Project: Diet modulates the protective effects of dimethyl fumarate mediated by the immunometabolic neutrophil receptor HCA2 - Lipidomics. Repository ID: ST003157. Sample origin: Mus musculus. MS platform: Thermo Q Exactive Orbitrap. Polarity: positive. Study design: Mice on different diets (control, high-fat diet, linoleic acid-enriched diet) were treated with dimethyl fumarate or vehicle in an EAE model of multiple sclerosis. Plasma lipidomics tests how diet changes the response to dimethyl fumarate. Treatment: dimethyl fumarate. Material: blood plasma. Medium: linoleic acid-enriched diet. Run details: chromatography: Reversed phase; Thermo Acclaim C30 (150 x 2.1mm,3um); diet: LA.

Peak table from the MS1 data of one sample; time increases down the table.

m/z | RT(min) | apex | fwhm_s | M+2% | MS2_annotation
738.659 | 18.68 | 1.2e9 | 10 | 13 |
521.455 | 18.68 | 3.7e8 | 10 | 7 | C33H62O5 [M+H-H2O]+
467.408 | 18.68 | 2.3e8 | 12 | 6 | C29H55O4+
1412.209 | 18.68 | 2.1e8 | 13 | 50 |
717.599 | 18.68 | 2.0e8 | 17 | 13 | C43H82O6 [M+Na]+
1407.254 | 18.68 | 1.7e8 | 10 | 48 | C86H168NO12+
1433.269 | 18.68 | 1.4e8 | 10 | 50 |
495.440 | 18.72 | 5.3e8 | 10 | 7 |
1438.224 | 18.72 | 1.8e8 | 13 | 48 |
439.377 | 18.72 | 1.5e8 | 10 | 5 | C27H52O5 [M+H-H2O]+
743.614 | 18.72 | 1.4e8 | 13 | 14 |
1459.284 | 18.72 | 3.1e7 | 13 | 53 |
493.424 | 18.72 | 2.4e7 | 11 | - | C31H57O4+
549.487 | 18.74 | 1.6e7 | 11 | - | C35H66O5 [M+H-H2O]+
1464.240 | 18.78 | 4.8e7 | 18 | 52 |
764.675 | 18.83 | 2.8e8 | 12 | 15 |
547.471 | 18.83 | 3.0e7 | 12 | - |
519.440 | 18.83 | 2.6e7 | 12 | - |
1490.256 | 18.83 | 2.1e7 | 10 | 53 |
769.630 | 18.86 | 9.1e7 | 11 | 14 | C47H86O6 [M+Na]+
790.691 | 18.86 | 2.3e7 | 13 | 21 | TG 46:3, C49H88O6 [M+NH4]+
840.709 | 19.16 | 1.7e7 | 11 | - | TG 50:6, C53H90O6 [M+NH4]+
821.663 | 19.42 | 1.4e7 | 9 | - |
816.706 | 19.49 | 2.5e7 | 12 | - | TG 48:4, C51H90O6 [M+NH4]+
842.722 | 19.49 | 2.1e7 | 14 | - | TG 50:5, C53H92O6 [M+NH4]+
766.690 | 19.53 | 1.5e9 | 13 | 14 | TG 44:1, C47H88O6 [M+NH4]+
495.439 | 19.53 | 2.5e8 | 13 | 6 |
549.486 | 19.53 | 2.1e8 | 11 | 7 | C35H65O4+
467.408 | 19.53 | 1.9e8 | 13 | 7 |
521.455 | 19.53 | 1.9e8 | 13 | - | C33H62O5 [M+H-H2O]+
771.644 | 19.53 | 1.8e8 | 13 | 14 | C47H88O6 [M+Na]+
1494.286 | 19.53 | 1.6e8 | 13 | 54 |
1489.331 | 19.53 | 1.4e8 | 10 | 55 |
1520.301 | 19.53 | 8.0e7 | 16 | 59 |
1515.346 | 19.53 | 5.9e7 | 10 | 63 |
740.675 | 19.58 | 1.4e9 | 10 | 13 |
523.471 | 19.58 | 2.8e8 | 10 | 7 |
745.629 | 19.58 | 1.7e8 | 16 | 13 |
1468.271 | 19.58 | 1.3e8 | 10 | 53 |
1463.316 | 19.58 | 1.0e8 | 10 | 52 |
493.424 | 19.58 | 2.4e7 | 10 | - | C31H57O4+
439.377 | 19.62 | 1.9e7 | 11 | - | C27H52O5 [M+H-H2O]+
1541.362 | 19.62 | 1.5e7 | 13 | 52 |
792.705 | 19.67 | 3.5e8 | 16 | 16 |
818.721 | 19.67 | 2.1e8 | 13 | 17 |
1546.317 | 19.67 | 3.3e7 | 13 | 55 |
519.440 | 19.67 | 2.3e7 | 13 | - |
575.502 | 19.67 | 2.3e7 | 18 | - |
547.471 | 19.67 | 2.1e7 | 13 | - |
868.737 | 19.67 | 1.9e7 | 21 | - | TG 52:6, C55H94O6 [M+NH4]+
1572.333 | 19.67 | 1.5e7 | 13 | 62 |
797.661 | 19.71 | 7.5e7 | 15 | 16 | C49H90O6 [M+Na]+
823.676 | 19.71 | 4.6e7 | 13 | 17 |
894.754 | 19.88 | 3.6e7 | 21 | - |
899.709 | 19.88 | 1.7e7 | 15 | - |
920.770 | 19.92 | 3.6e7 | 19 | - | TG 56:8, C59H98O6 [M+NH4]+
925.724 | 19.92 | 1.7e7 | 19 | - |
780.707 | 19.92 | 1.6e7 | 13 | 16 | TG 45:1, C48H90O6 [M+NH4]+
754.691 | 19.92 | 1.4e7 | 13 | 16 | TG 43:0, C46H88O6 [M+NH4]+
844.738 | 20.01 | 4.9e7 | 34 | - | TG 50:4, C53H94O6 [M+NH4]+
849.693 | 20.01 | 2.2e7 | 29 | - |
946.785 | 20.05 | 3.5e7 | 16 | - |
951.740 | 20.05 | 1.6e7 | 16 | 25 |
870.754 | 20.10 | 8.6e7 | 19 | - |
875.709 | 20.10 | 3.9e7 | 14 | - | C55H96O6 [M+Na]+
901.724 | 20.14 | 4.0e7 | 14 | - |
794.722 | 20.24 | 1.4e9 | 11 | 16 |
820.738 | 20.24 | 9.7e8 | 14 | 17 | TG 48:2, C51H94O6 [M+NH4]+
495.440 | 20.24 | 2.1e8 | 14 | 7 |
521.456 | 20.24 | 1.7e8 | 11 | - | C33H62O5 [M+H-H2O]+
549.487 | 20.24 | 1.4e8 | 14 | - | C35H65O4+
523.471 | 20.24 | 1.3e8 | 14 | 7 |
799.677 | 20.24 | 1.3e8 | 14 | 15 |
577.518 | 20.24 | 1.2e8 | 11 | 10 | C37H69O4+
825.693 | 20.24 | 9.2e7 | 19 | 18 |
1571.411 | 20.24 | 9.0e7 | 11 | 57 |
1576.365 | 20.24 | 8.5e7 | 11 | 58 |
1545.395 | 20.24 | 8.3e7 | 8 | 61 |
1550.350 | 20.24 | 7.7e7 | 14 | 59 |
1602.381 | 20.24 | 6.3e7 | 14 | 63 |
1597.426 | 20.24 | 5.8e7 | 14 | 64 |
603.534 | 20.24 | 4.6e7 | 14 | 13 | C39H72O5 [M+H-H2O]+
972.800 | 20.24 | 3.8e7 | 14 | - | TG 60:10, C63H102O6 [M+NH4]+
768.707 | 20.28 | 9.7e8 | 11 | 14 |
896.769 | 20.28 | 1.4e8 | 22 | - |
551.502 | 20.28 | 9.4e7 | 11 | 7 |
773.662 | 20.28 | 7.9e7 | 14 | 16 |
575.502 | 20.28 | 6.8e7 | 19 | - | C37H67O4+
547.471 | 20.28 | 4.8e7 | 14 | - |
1519.380 | 20.28 | 4.1e7 | 11 | 55 |
1524.334 | 20.28 | 3.7e7 | 11 | 62 |
1623.441 | 20.28 | 3.4e7 | 14 | 64 |
1628.396 | 20.28 | 3.1e7 | 16 | 67 |
467.408 | 20.28 | 2.2e7 | 11 | - | C29H55O4+
846.753 | 20.33 | 6.4e8 | 14 | 18 | TG 50:3, C53H96O6 [M+NH4]+
922.784 | 20.33 | 2.0e8 | 22 | - | TG 56:7, C59H100O6 [M+NH4]+
1654.411 | 20.33 | 1.9e7 | 14 | 60 |
1649.456 | 20.33 | 1.8e7 | 14 | 66 |
573.487 | 20.33 | 1.7e7 | 13 | - |
872.769 | 20.37 | 3.6e8 | 25 | - |
851.708 | 20.37 | 7.3e7 | 16 | 17 | C53H96O6 [M+Na]+
948.800 | 20.42 | 2.3e8 | 14 | - |
953.755 | 20.46 | 4.4e7 | 11 | - |
927.740 | 20.46 | 3.8e7 | 16 | - |
873.773 | 20.51 | 2.2e8 | 25 | - |
877.724 | 20.51 | 8.1e7 | 17 | - | C55H98O6 [M+Na]+
808.738 | 20.51 | 3.4e7 | 11 | - |
782.723 | 20.51 | 2.0e7 | 14 | 14 | TG 45:0, C48H92O6 [M+NH4]+
903.740 | 20.55 | 1.0e8 | 17 | - |
860.770 | 20.55 | 3.3e7 | 17 | 21 | TG 51:3, C54H98O6 [M+NH4]+
936.800 | 20.55 | 1.4e7 | 11 | 13 | C60H106NO6+
898.785 | 20.60 | 5.7e8 | 14 | - |
924.800 | 20.60 | 4.9e8 | 22 | - | TG 56:6, C59H102O6 [M+NH4]+
929.755 | 20.60 | 8.3e7 | 11 | 21 |
974.816 | 20.60 | 6.9e7 | 11 | - | TG 60:9, C63H104O6 [M+NH4]+
1077.929 | 20.60 | 1.6e7 | 19 | 26 |
834.753 | 20.65 | 7.9e7 | 22 | - | TG 49:2, C52H96O6 [M+NH4]+
1761.491 | 20.65 | 1.6e7 | 16 | - |
829.798 | 20.69 | 9.5e8 | 11 | - |
549.487 | 20.69 | 3.1e8 | 13 | - | C35H66O5 [M+H-H2O]+
570.547 | 20.69 | 1.7e8 | 11 | - |
853.724 | 20.69 | 1.2e8 | 16 | 16 |
1661.541 | 20.69 | 7.6e7 | 8 | 25 |
828.792 | 20.69 | 6.1e7 | 8 | - |
1634.519 | 20.69 | 4.1e7 | 8 | 76 |
1665.487 | 20.69 | 3.6e7 | 14 | - |
832.808 | 20.69 | 3.3e7 | 14 | - |
1691.503 | 20.69 | 2.0e7 | 13 | - |
848.685 | 20.69 | 1.9e7 | 11 | - |
1686.552 | 20.69 | 1.9e7 | 11 | 95 |
1639.471 | 20.69 | 1.8e7 | 16 | - |
848.703 | 20.69 | 1.7e7 | 11 | - |
848.770 | 20.74 | 2.8e9 | 13 | 18 | TG 50:2, C53H98O6 [M+NH4]+
822.755 | 20.74 | 1.3e9 | 11 | 17 |
796.739 | 20.74 | 4.1e8 | 13 | 16 | TG 46:0, C49H94O6 [M+NH4]+
575.503 | 20.74 | 2.2e8 | 13 | - |
523.472 | 20.74 | 1.6e8 | 11 | 8 | C33H64O5 [M+H-H2O]+
1679.505 | 20.74 | 1.2e8 | 11 | 68 |
1653.490 | 20.74 | 1.0e8 | 11 | 73 |
578.522 | 20.74 | 9.3e7 | 13 | - |
1705.521 | 20.74 | 7.0e7 | 13 | 75 |
827.709 | 20.74 | 6.0e7 | 13 | 25 | C51H96O6 [M+Na]+
1684.459 | 20.74 | 5.9e7 | 16 | 59 |
1658.444 | 20.74 | 4.6e7 | 13 | - |
1627.474 | 20.74 | 4.5e7 | 11 | 71 |
1710.472 | 20.74 | 4.0e7 | 13 | 63 |
886.785 | 20.74 | 2.0e7 | 22 | - | TG 53:4, C56H100O6 [M+NH4]+
605.546 | 20.74 | 1.9e7 | 16 | - |
1601.459 | 20.74 | 1.6e7 | 8 | - |
521.456 | 20.74 | 1.4e7 | 13 | - | C33H62O5 [M+H-H2O]+
874.785 | 20.78 | 2.0e9 | 16 | 20 |
950.816 | 20.78 | 2.9e8 | 13 | - | TG 58:7, C61H104O6 [M+NH4]+
601.518 | 20.78 | 8.1e7 | 14 | - |
551.503 | 20.78 | 5.5e7 | 16 | - |
1731.535 | 20.78 | 4.8e7 | 13 | 65 |
912.800 | 20.78 | 2.7e7 | 16 | - | C58H106NO6+
1736.485 | 20.78 | 2.6e7 | 16 | 75 |
801.693 | 20.78 | 2.3e7 | 14 | 16 | C49H94NaO6+
495.440 | 20.78 | 1.6e7 | 11 | - |
955.771 | 20.78 | 1.5e7 | 16 | - |
879.740 | 20.83 | 1.1e8 | 19 | - | C55H100O6 [M+Na]+
976.831 | 20.83 | 4.9e7 | 16 | - | TG 60:8, C63H106O6 [M+NH4]+
1757.550 | 20.83 | 2.6e7 | 14 | 52 |
1762.502 | 20.83 | 1.8e7 | 19 | 69 |
938.816 | 20.83 | 1.4e7 | 14 | - |
688.602 | 20.87 | 8.8e7 | 19 | 13 | CE 20:5, C47H74O2 [M+NH4]+
1002.848 | 20.87 | 1.6e7 | 11 | - |
900.801 | 20.92 | 1.2e9 | 16 | - |
926.816 | 20.92 | 1.0e9 | 11 | - |
862.786 | 20.92 | 1.9e8 | 11 | 18 |
905.756 | 20.92 | 1.2e8 | 14 | - | C57H102O6 [M+Na]+
931.771 | 20.92 | 1.0e8 | 14 | - |
888.801 | 20.92 | 7.1e7 | 14 | 23 | TG 53:3, C56H102O6 [M+NH4]+
836.770 | 20.92 | 5.8e7 | 11 | 18 |
627.534 | 20.92 | 3.1e7 | 11 | - | C41H72O5 [M+H-H2O]+
867.741 | 20.92 | 1.8e7 | 11 | - |
1788.520 | 20.92 | 1.7e7 | 11 | 81 |
1814.536 | 20.92 | 1.6e7 | 8 | 85 |
1809.582 | 20.92 | 1.6e7 | 8 | 79 |
1783.565 | 20.92 | 1.5e7 | 16 | 73 |
693.558 | 20.92 | 1.5e7 | 11 | - |
563.503 | 20.92 | 1.4e7 | 11 | 10 | C36H67O4+
952.831 | 20.96 | 2.5e8 | 11 | - |
978.846 | 20.96 | 4.8e7 | 14 | - | TG 60:7, C63H108O6 [M+NH4]+
957.787 | 20.96 | 2.8e7 | 11 | - |
810.754 | 20.96 | 2.2e7 | 14 | - |
714.618 | 21.01 | 1.8e9 | 11 | 14 | CE 22:6, C49H76O2 [M+NH4]+
719.573 | 21.01 | 2.9e8 | 8 | 15 |
1411.203 | 21.01 | 1.8e8 | 8 | 60 |
907.770 | 21.01 | 1.6e8 | 19 | - |
697.592 | 21.01 | 4.8e7 | 11 | - |
914.816 | 21.01 | 2.9e7 | 14 | - |
902.816 | 21.06 | 1.5e9 | 16 | 21 |
1155.078 | 21.06 | 1.3e8 | 8 | 38 |
1724.603 | 21.06 | 9.9e7 | 8 | - |
1573.384 | 21.06 | 3.1e7 | 11 | 62 |
1139.054 | 21.06 | 2.8e7 | 8 | - |
586.555 | 21.06 | 2.5e7 | 8 | - |
1726.609 | 21.06 | 2.5e7 | 8 | - |
1578.340 | 21.06 | 1.4e7 | 11 | 55 |
876.802 | 21.10 | 5.5e9 | 11 | 20 |
850.786 | 21.10 | 1.5e9 | 13 | 18 |
577.519 | 21.10 | 6.7e8 | 11 | 9 | C37H69O4+
603.534 | 21.10 | 4.7e8 | 13 | 10 |
881.756 | 21.10 | 2.9e8 | 13 | 19 | C55H102O6 [M+Na]+
551.503 | 21.10 | 1.2e8 | 13 | 8 | C35H67O4+
1735.568 | 21.10 | 1.0e8 | 11 | - |
1740.523 | 21.10 | 6.8e7 | 11 | 65 |
1761.584 | 21.10 | 3.9e7 | 11 | 93 |
1714.508 | 21.10 | 3.5e7 | 11 | - |
1766.538 | 21.10 | 2.7e7 | 11 | 97 |
859.775 | 21.10 | 2.1e7 | 11 | 28 |
824.770 | 21.15 | 2.2e8 | 11 | 18 |
664.603 | 21.15 | 1.6e8 | 8 | 11 | CE 18:3, C45H74O2 [M+NH4]+
855.741 | 21.15 | 9.0e7 | 13 | 19 |
1361.187 | 21.15 | 2.7e7 | 13 | - |
669.558 | 21.15 | 2.3e7 | 8 | - |
629.550 | 21.15 | 2.2e7 | 11 | - |
829.725 | 21.15 | 1.7e7 | 16 | - |
928.832 | 21.19 | 4.6e8 | 13 | - | TG 56:4, C59H106O6 [M+NH4]+
1337.188 | 21.19 | 2.0e8 | 8 | - |
954.847 | 21.19 | 1.2e8 | 13 | - | TG 58:5, C61H108O6 [M+NH4]+
1311.172 | 21.19 | 7.2e7 | 8 | 47 |
933.787 | 21.19 | 4.2e7 | 11 | - |
1259.139 | 21.19 | 2.9e7 | 11 | - |
890.817 | 21.23 | 5.4e7 | 14 | 23 |
916.831 | 21.23 | 2.7e7 | 14 | - | TG 55:3, C58H106O6 [M+NH4]+
690.619 | 21.28 | 2.6e9 | 11 | 14 | CE 20:4, C47H76O2 [M+NH4]+
1363.205 | 21.28 | 1.9e9 | 11 | 54 |
673.592 | 21.28 | 9.5e7 | 11 | 12 |
2035.785 | 21.28 | 5.0e7 | 11 | - |
1041.936 | 21.28 | 4.8e7 | 11 | 36 |
864.801 | 21.28 | 2.8e7 | 14 | 23 | TG 51:1, C54H102O6 [M+NH4]+
695.573 | 21.32 | 3.0e8 | 14 | 14 |
1368.156 | 21.32 | 6.3e7 | 14 | 54 |
930.847 | 21.37 | 4.0e8 | 11 | 22 |
716.634 | 21.37 | 3.7e8 | 11 | 16 | CE 22:5, C49H78O2 [M+NH4]+
1391.225 | 21.37 | 1.1e8 | 11 | - |
721.589 | 21.37 | 9.6e7 | 8 | 14 |
631.566 | 21.37 | 4.9e7 | 11 | 12 | C41H75O4+
935.802 | 21.37 | 4.3e7 | 11 | 24 |
1352.207 | 21.37 | 3.5e7 | 8 | - |
782.759 | 21.37 | 1.6e7 | 11 | - |
904.833 | 21.42 | 1.2e9 | 8 | 21 |
878.817 | 21.42 | 7.0e8 | 11 | 20 |
852.801 | 21.42 | 1.4e8 | 8 | 16 |
909.787 | 21.42 | 1.3e8 | 8 | 21 |
1313.187 | 21.42 | 1.1e8 | 8 | - |
605.550 | 21.42 | 9.1e7 | 11 | 9 | C39H73O4+
883.772 | 21.42 | 6.8e7 | 11 | - | C55H104O6 [M+Na]+
956.862 | 21.42 | 5.5e7 | 11 | 26 |
579.535 | 21.42 | 4.2e7 | 11 | - |
678.618 | 21.42 | 2.0e7 | 8 | - |
857.756 | 21.42 | 1.4e7 | 8 | - |
1301.187 | 21.42 | 1.4e7 | 11 | - |
1263.173 | 21.46 | 1.4e9 | 8 | 46 |
640.602 | 21.46 | 4.5e8 | 8 | 11 |
1885.740 | 21.46 | 2.9e8 | 8 | 101 |
991.920 | 21.46 | 1.3e8 | 8 | 32 |
1246.147 | 21.46 | 7.2e7 | 8 | 45 |
1268.126 | 21.46 | 5.0e7 | 8 | 49 |
1340.206 | 21.46 | 4.0e7 | 11 | - |
645.557 | 21.46 | 3.5e7 | 8 | - |
1890.699 | 21.46 | 2.0e7 | 11 | - |
1289.188 | 21.51 | 9.0e8 | 14 | 47 |
1937.770 | 21.51 | 1.0e8 | 14 | 109 |
1294.142 | 21.51 | 2.6e7 | 20 | - |
1272.162 | 21.51 | 2.3e7 | 11 | 51 |
369.376 | 21.51 | 1.5e7 | 17 | - |
369.351 | 21.56 | 2.2e9 | 17 | 4 | C27H45+
666.618 | 21.56 | 1.8e9 | 11 | 13 | CE 18:2, C45H76O2 [M+NH4]+
1315.204 | 21.56 | 1.3e9 | 11 | 49 | C90H156NO4+
1237.157 | 21.56 | 1.3e8 | 11 | 44 |
671.573 | 21.56 | 1.2e8 | 25 | - |
1017.936 | 21.56 | 1.2e8 | 11 | 32 |
1963.785 | 21.56 | 7.6e7 | 11 | - |
1859.723 | 21.56 | 3.6e7 | 11 | 108 |
1320.157 | 21.56 | 3.3e7 | 17 | 48 |
1211.142 | 21.56 | 3.1e7 | 8 | 41 |
649.592 | 21.56 | 2.4e7 | 11 | - |
1834.710 | 21.56 | 2.4e7 | 8 | 35 |
1298.177 | 21.56 | 2.1e7 | 11 | 48 |
614.587 | 21.56 | 1.6e7 | 8 | - |
287.273 | 21.56 | 1.4e7 | 17 | - | C21H35+
692.634 | 21.60 | 6.7e8 | 14 | 13 | CE 20:3, C47H78O2 [M+NH4]+
1341.219 | 21.60 | 5.4e8 | 14 | 51 |
1043.952 | 21.60 | 2.6e7 | 14 | 35 |
675.607 | 21.60 | 2.4e7 | 14 | 12 |
1989.800 | 21.60 | 2.2e7 | 11 | - |
1367.234 | 21.65 | 2.1e8 | 11 | 52 |
697.589 | 21.65 | 1.6e8 | 14 | 14 |
1346.171 | 21.65 | 4.2e7 | 14 | 51 |
958.879 | 21.65 | 2.0e7 | 14 | - |
810.790 | 21.65 | 1.7e7 | 11 | - |
836.806 | 21.65 | 1.7e7 | 11 | - |
565.555 | 21.65 | 1.6e7 | 20 | - |
537.524 | 21.65 | 1.4e7 | 11 | - |
932.864 | 21.70 | 6.2e7 | 11 | 23 |
1329.219 | 21.70 | 6.1e7 | 11 | 52 |
1304.207 | 21.70 | 5.6e7 | 11 | 25 |
1372.187 | 21.70 | 2.2e7 | 11 | 54 |
1278.192 | 21.70 | 2.1e7 | 14 | - |
906.848 | 21.74 | 8.0e7 | 14 | 21 | C57H112NO6+
880.833 | 21.74 | 4.1e7 | 11 | - | TG 52:0, C55H106O6 [M+NH4]+
1326.276 | 21.84 | 6.3e8 | 11 | 48 |
1976.886 | 21.84 | 1.8e8 | 9 | - |
1333.320 | 21.84 | 6.1e7 | 9 | 49 |
1984.932 | 21.84 | 4.7e7 | 9 | - |
1325.270 | 21.84 | 4.1e7 | 9 | - |
1309.252 | 21.84 | 2.8e7 | 11 | 38 |
1332.235 | 21.84 | 2.7e7 | 14 | - |
1319.236 | 21.89 | 1.7e9 | 11 | 49 |
369.351 | 21.89 | 1.4e9 | 14 | 4 | C27H45+
668.634 | 21.89 | 6.3e8 | 14 | 13 | CE 18:1, C45H78O2 [M+NH4]+
1969.834 | 21.89 | 3.0e8 | 11 | - |
1019.952 | 21.89 | 1.7e8 | 11 | 32 |
675.677 | 21.89 | 1.0e8 | 11 | 11 |
1302.209 | 21.89 | 6.9e7 | 11 | - |
1324.187 | 21.89 | 6.6e7 | 14 | 57 |
1973.846 | 21.89 | 6.4e7 | 11 | - |
673.589 | 21.89 | 5.8e7 | 17 | 15 |
1026.995 | 21.89 | 2.6e7 | 11 | 32 |
1974.791 | 21.89 | 2.3e7 | 14 | - |
1346.249 | 21.89 | 2.1e7 | 11 | - |
1982.822 | 21.89 | 1.8e7 | 11 | - |
864.837 | 21.89 | 1.6e7 | 20 | 19 |
1293.220 | 21.93 | 8.0e8 | 14 | 47 |
1943.817 | 21.93 | 2.3e8 | 11 | 104 |
1300.262 | 21.93 | 8.6e7 | 14 | 40 |
1276.193 | 21.93 | 6.1e7 | 14 | 50 |
1950.876 | 21.93 | 4.0e7 | 8 | - |
1267.205 | 21.98 | 2.6e8 | 11 | 44 |
1917.802 | 21.98 | 1.8e8 | 11 | 105 |
1891.787 | 21.98 | 8.3e7 | 8 | 107 |
642.618 | 21.98 | 7.3e7 | 11 | 13 |
1298.173 | 21.98 | 5.3e7 | 14 | 48 |
1250.177 | 21.98 | 4.5e7 | 11 | 43 |
1949.769 | 21.98 | 3.4e7 | 14 | - |
1922.750 | 22.03 | 3.5e7 | 11 | 100 |
1272.159 | 22.03 | 3.3e7 | 11 | 44 |
1896.736 | 22.03 | 2.1e7 | 11 | 109 |
1307.233 | 22.03 | 1.9e7 | 15 | - |
934.879 | 22.03 | 1.5e7 | 11 | - |
892.871 | 22.18 | 1.8e7 | 12 | 22 |
619.603 | 22.18 | 1.6e7 | 15 | - |
593.588 | 22.22 | 1.8e7 | 12 | 9 |
1323.269 | 22.32 | 7.9e7 | 11 | 47 |
1328.222 | 22.32 | 3.8e7 | 14 | 45 |
1975.883 | 22.32 | 2.6e7 | 8 | 99 |
1980.833 | 22.32 | 2.0e7 | 11 | 100 |
1263.190 | 22.36 | 1.4e7 | 11 | 47 |
